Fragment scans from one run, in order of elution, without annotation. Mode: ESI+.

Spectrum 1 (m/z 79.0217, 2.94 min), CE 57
63.9983 100
79.0217 91
61.0112 22
62.0191 7
62.9905 4
59.9671 1

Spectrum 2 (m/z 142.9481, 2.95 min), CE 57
86.0659 100
78.9510 94
126.1043 85

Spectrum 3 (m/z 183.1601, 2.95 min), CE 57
78.1130 100
77.1098 74
60.0563 34
124.1184 26
123.1149 11
138.1460 10
166.1404 10
113.9641 7
61.0534 6
61.0597 6
76.1035 6
131.9744 5
72.9377 4
56.9429 4

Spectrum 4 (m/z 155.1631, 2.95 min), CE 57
138.1366 100
91.1252 32
60.0752 28
90.1189 19
155.1631 16
59.0690 5
73.0924 4
92.1262 4
92.1172 3
137.1525 3
61.0814 3
72.0862 3
89.1128 2
61.0925 2

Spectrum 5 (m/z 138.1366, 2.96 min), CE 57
138.1365 100
60.0752 38
92.1262 6
61.0925 4
61.0815 4
109.0526 3
110.0606 3
92.1131 2
72.0863 2
74.0892 2
134.9086 2

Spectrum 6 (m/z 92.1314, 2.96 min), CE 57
92.1314 100
60.0752 23
61.0926 2
61.0815 1

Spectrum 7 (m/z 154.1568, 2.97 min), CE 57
91.1251 100
137.1303 30
90.1188 10
154.1565 5
89.1127 4
59.0690 4
60.0751 4
72.0862 1

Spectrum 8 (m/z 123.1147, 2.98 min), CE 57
77.1096 100
123.1146 13
80.0500 7
96.0448 3
105.0797 2

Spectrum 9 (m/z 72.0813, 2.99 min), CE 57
55.0548 100
72.0813 75
57.0579 40
56.0501 12
53.0392 6
58.4328 1

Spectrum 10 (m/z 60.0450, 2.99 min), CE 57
60.0450 100
60.0643 24
60.0813 5

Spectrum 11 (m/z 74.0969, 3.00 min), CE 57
74.0970 100
56.0501 16
57.0342 6
57.0704 4
64.1115 2
60.7585 2
59.7308 1

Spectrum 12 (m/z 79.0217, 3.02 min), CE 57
63.9983 100
79.0217 97
61.0112 24
62.0191 7
62.9905 4

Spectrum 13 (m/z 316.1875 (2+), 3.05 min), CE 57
110.0715 100
156.0764 30
83.0606 26
70.0657 25
84.0812 21
316.1876 15
93.0451 12
129.1028 8
56.0502 7
258.8380 6
632.4420 6
77.5031 5
105.7647 5

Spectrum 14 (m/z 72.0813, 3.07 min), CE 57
55.0548 100
72.0813 96
57.0579 47
56.0501 12
53.0391 6
54.6758 1

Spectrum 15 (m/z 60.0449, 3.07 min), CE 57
60.0449 100
60.0643 16
60.0813 5

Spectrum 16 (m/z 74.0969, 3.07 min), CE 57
74.0969 100
56.0501 15
57.0340 5
57.0705 4
63.7734 2

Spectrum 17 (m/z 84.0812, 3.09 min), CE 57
84.0812 100
56.0500 38
54.7071 5
81.7713 5
53.5976 4
72.2969 4

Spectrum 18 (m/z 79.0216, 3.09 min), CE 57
63.9983 100
79.0217 92
61.0112 23
62.0191 7
62.9904 4
59.9671 1

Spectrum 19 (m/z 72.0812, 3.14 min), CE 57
55.0548 100
72.0813 81
57.0579 43
56.0501 10
53.0391 6
53.4472 1
57.3194 1
50.4383 1

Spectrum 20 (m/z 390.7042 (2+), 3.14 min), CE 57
110.0715 100
70.0656 92
390.7042 55
156.0769 29
253.1292 20
83.0609 20
528.2776 18
235.1185 17
112.0871 11
93.0452 10
207.1240 8
322.1733 8
95.0608 7
249.1468 6

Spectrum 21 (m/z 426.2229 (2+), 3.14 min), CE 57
426.2216 100
110.0715 76
70.0656 48
599.3159 23
156.0770 23
253.1306 22
235.1193 17
83.0610 16
93.0453 14
211.1191 12
95.0607 7
189.1787 6
310.5852 6
89.5910 6

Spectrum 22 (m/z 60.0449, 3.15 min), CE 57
60.0450 100
54.0187 1

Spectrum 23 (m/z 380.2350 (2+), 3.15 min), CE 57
84.0812 100
110.0714 87
129.1021 62
70.0655 46
231.1240 40
156.0766 39
380.2338 34
83.0607 27
662.9734 26
93.0453 25
284.2765 24
356.5733 22
144.2736 22
339.2408 22

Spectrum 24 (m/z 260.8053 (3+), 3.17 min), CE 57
70.0657 100
110.0716 63
235.1202 20
244.1237 15
156.0775 14
133.5900 13
83.0608 13
93.0453 10
112.0875 9
732.7461 9
626.3835 9
172.6615 8
253.1314 8
280.2590 7

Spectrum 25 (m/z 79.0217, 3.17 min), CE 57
63.9983 100
79.0217 96
61.0112 24
62.0191 8
62.9904 4
59.9671 1

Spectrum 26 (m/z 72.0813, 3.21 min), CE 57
55.0548 100
72.0813 81
57.0579 43
56.0501 10
53.0392 5
53.9513 1

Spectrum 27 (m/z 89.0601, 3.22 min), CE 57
72.0449 100
55.8510 63
65.2209 55
84.9799 53
50.8945 49

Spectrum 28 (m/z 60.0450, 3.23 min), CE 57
60.0450 100
53.0128 1

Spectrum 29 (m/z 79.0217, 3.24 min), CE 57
63.9983 100
79.0217 94
61.0112 24
62.0190 7
62.9905 4

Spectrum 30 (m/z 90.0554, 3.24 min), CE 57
72.0812 100
90.0552 81
57.9414 27

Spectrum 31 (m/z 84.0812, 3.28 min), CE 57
84.0813 100
56.0501 43
54.2396 3

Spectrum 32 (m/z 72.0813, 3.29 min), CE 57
55.0548 100
72.0813 78
57.0579 45
56.0500 12
53.0392 5

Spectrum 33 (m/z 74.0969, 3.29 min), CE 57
74.0969 100
56.0501 19
57.0340 6
57.0704 4
53.7200 1
63.1147 1
57.0371 1

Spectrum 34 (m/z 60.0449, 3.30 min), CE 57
60.0450 100
60.0814 8

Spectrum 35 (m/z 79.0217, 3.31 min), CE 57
63.9983 100
79.0217 94
61.0112 23
62.0190 7
62.9905 4
59.9670 1

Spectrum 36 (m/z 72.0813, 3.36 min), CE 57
55.0548 100
72.0813 81
57.0579 46
56.0501 11
53.0393 5
50.0663 2

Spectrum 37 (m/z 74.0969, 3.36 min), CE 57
74.0970 100
56.0501 24
57.0341 10
57.0705 4
64.5410 1
57.2449 1
68.4196 1

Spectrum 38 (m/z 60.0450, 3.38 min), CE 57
60.0450 100
53.9479 1

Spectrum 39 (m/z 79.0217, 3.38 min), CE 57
63.9983 100
79.0217 93
61.0112 23
62.0190 7
62.9905 4
59.9671 1

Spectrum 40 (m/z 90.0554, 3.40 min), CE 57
72.0814 100
90.0556 49
63.9943 24
87.8873 21

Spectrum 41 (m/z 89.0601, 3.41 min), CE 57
72.0450 100
61.5592 32
72.8613 31

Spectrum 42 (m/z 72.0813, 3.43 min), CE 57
55.0548 100
72.0813 80
57.0579 44
56.0501 10
53.0392 6
58.1052 1
51.5449 1
66.4991 1

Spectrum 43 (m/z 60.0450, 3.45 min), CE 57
60.0450 100
51.6879 1

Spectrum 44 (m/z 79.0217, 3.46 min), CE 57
63.9983 100
79.0217 91
61.0112 22
62.0191 7
62.9905 4

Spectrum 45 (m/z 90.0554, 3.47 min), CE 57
72.0814 100
90.0554 68
66.0382 26

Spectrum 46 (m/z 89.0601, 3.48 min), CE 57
72.0447 100
83.9968 47
66.8710 38
53.0020 36
65.4588 35

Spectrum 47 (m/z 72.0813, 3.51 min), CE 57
55.0548 100
72.0813 76
57.0579 46
56.0501 9
53.0392 5
68.4445 2
65.4592 1
56.8345 1

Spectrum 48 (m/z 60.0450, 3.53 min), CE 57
60.0450 100
60.0813 8

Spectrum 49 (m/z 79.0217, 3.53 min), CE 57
63.9983 100
79.0217 94
61.0112 22
62.0190 8
62.9906 4

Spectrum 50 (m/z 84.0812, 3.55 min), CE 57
84.0813 100
56.0501 38
66.0495 5

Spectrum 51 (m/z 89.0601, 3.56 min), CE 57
72.0450 100
71.9124 36
70.4047 32

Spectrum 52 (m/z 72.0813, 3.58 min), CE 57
55.0548 100
72.0813 80
57.0579 41
56.0501 12
53.0392 5
52.1446 1
65.9097 1
58.6786 1

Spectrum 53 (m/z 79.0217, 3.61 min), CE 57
63.9983 100
79.0217 97
61.0112 24
62.0190 7
62.9905 4
59.9670 1

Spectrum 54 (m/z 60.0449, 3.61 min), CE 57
60.0450 100
55.0216 1

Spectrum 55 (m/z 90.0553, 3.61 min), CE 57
72.0812 100
90.0555 74
63.2604 35
72.6348 34
63.5955 33
58.1323 31
59.3941 31

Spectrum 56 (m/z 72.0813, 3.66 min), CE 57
55.0548 100
72.0813 75
57.0579 45
56.0501 13
53.0393 5
55.3804 2
58.1917 2

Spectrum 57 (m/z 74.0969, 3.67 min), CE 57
74.0970 100
56.0501 21
57.0704 7
57.0341 6
53.7667 2
67.8610 2

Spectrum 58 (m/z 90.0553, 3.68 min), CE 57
72.0814 100
90.0556 81
56.1536 36

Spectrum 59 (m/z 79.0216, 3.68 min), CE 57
63.9983 100
79.0217 99
61.0112 24
62.0190 7
62.9905 4
59.9669 1

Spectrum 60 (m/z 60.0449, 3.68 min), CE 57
60.0450 100
54.6319 1

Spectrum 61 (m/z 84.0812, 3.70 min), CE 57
84.0812 100
56.0501 41
74.9331 6
57.9294 5

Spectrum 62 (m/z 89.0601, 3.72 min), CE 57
72.0449 100
83.9979 57
60.0747 53
56.0153 46

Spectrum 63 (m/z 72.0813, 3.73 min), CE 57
55.0548 100
72.0813 74
57.0579 42
56.0501 9
53.0391 6
51.3795 1

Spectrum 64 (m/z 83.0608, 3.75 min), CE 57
83.0609 100
55.0548 33
75.2599 17
51.0437 16

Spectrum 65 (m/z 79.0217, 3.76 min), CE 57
63.9983 100
79.0217 97
61.0112 24
62.0191 7
62.9906 4

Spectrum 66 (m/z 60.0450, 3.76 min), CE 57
60.0450 100
60.0814 3
58.8895 1

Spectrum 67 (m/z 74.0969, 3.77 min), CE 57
74.0969 100
56.0501 13
57.0703 6
57.0340 5
54.9611 2
68.8066 2

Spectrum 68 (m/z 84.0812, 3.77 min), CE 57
84.0812 100
56.0499 31
73.2969 6
70.1452 6
79.3130 5
52.8528 5

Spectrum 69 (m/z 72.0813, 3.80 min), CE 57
55.0548 100
72.0812 63
57.0580 20

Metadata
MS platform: Thermo Q Exactive HF hybrid Orbitrap
Sample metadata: run type: blank
Project: Bioaccumulation and degradation of drugs in stool-derived communities
